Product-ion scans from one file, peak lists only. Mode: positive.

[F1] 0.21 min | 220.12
72.04 4
80.48 6
86.07 4
86.09 3
90.05 24
116.03 5
169.52 11
174.11 7
184.10 30
193.65 5
201.39 6
202.11 100

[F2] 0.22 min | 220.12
72.04 4
90.05 24
98.02 3
116.03 10
124.08 3
142.09 4
156.10 3
166.09 4
174.11 15
184.10 70
202.11 3
220.12 100

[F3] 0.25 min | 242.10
112.04 26
153.05 47
194.08 3
224.09 100

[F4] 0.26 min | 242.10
80.48 2
112.04 23
125.06 1
152.07 1
153.05 42
168.03 3
169.52 3
171.06 3
194.08 30
201.39 2
224.09 7
242.10 100

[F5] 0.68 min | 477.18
220.12 3
258.06 55
276.07 5
321.91 4
329.10 5
347.11 72
388.13 27
411.14 7
429.15 5
441.15 10
459.16 100

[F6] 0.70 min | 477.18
210.04 3
240.05 4
258.06 100
276.07 8
299.09 3
321.90 5
329.10 15
337.14 10
347.11 34
367.15 8
385.16 17
388.13 13
411.14 34
429.15 13
441.15 19

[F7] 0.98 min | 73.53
50.07 3
53.02 6
58.74 3
62.02 21
63.69 3
64.08 3
67.02 33
71.03 5
73.53 100

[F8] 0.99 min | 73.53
59.14 3
59.14 3
59.69 4
63.01 4
67.02 6
68.45 3
73.53 100

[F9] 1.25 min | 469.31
118.67 1
118.91 1
137.81 1
141.86 1
166.05 1
169.52 6
183.41 1
193.65 2
201.39 4
261.19 1
321.09 2
321.91 11
325.20 9
458.79 2
469.31 100

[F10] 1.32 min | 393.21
95.51 4
131.20 4
131.22 5
138.17 5
145.33 5
155.34 4
155.36 6
165.73 5
169.52 20
173.69 5
193.66 9
200.95 5
201.39 15
318.69 5
321.09 6
321.92 38
349.18 6
393.21 100

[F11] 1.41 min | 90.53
54.52 5
63.50 9
70.01 100
76.80 7
79.02 19
80.48 17
84.00 9
84.39 5
88.91 7
90.33 5
90.51 80
90.53 11

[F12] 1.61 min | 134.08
61.76 4
67.39 4
67.98 3
73.63 3
78.04 4
80.48 12
82.85 3
86.04 5
86.06 6
86.07 5
96.56 4
103.73 4
104.07 14
116.07 100

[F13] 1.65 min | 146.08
53.83 5
61.29 6
64.48 6
68.91 5
73.78 6
80.15 6
80.48 18
82.06 10
82.29 5
86.06 7
89.51 7
96.22 5
100.08 42
104.01 9
104.99 6
107.57 5
109.00 6
111.50 6
116.07 18
125.08 16
125.54 100
128.07 12
134.08 8
134.54 14

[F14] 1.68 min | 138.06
80.48 10
86.05 3
97.04 48
103.39 3
106.04 15
117.55 100
123.54 3
126.55 27

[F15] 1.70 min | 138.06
51.76 5
52.01 4
54.81 5
70.52 5
76.52 6
80.48 15
97.04 100
98.68 5
106.04 44
112.08 5
117.55 7
119.83 5
125.40 5
131.70 5
134.05 7

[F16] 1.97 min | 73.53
53.02 4
55.76 3
62.02 18
67.02 34
73.53 100

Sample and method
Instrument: LTQ Orbitrap Discovery (Thermo Scientific)
Run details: material: standard: Pantothenic_acid; run type: standard
Project: MetaboLights MTBLS20 - GNPS Annotation of the human adult urinary metabolome and metabolite identification using ultra high performance liquid chromatography coupled to a LTQ-Orbitrap mass spectrometer
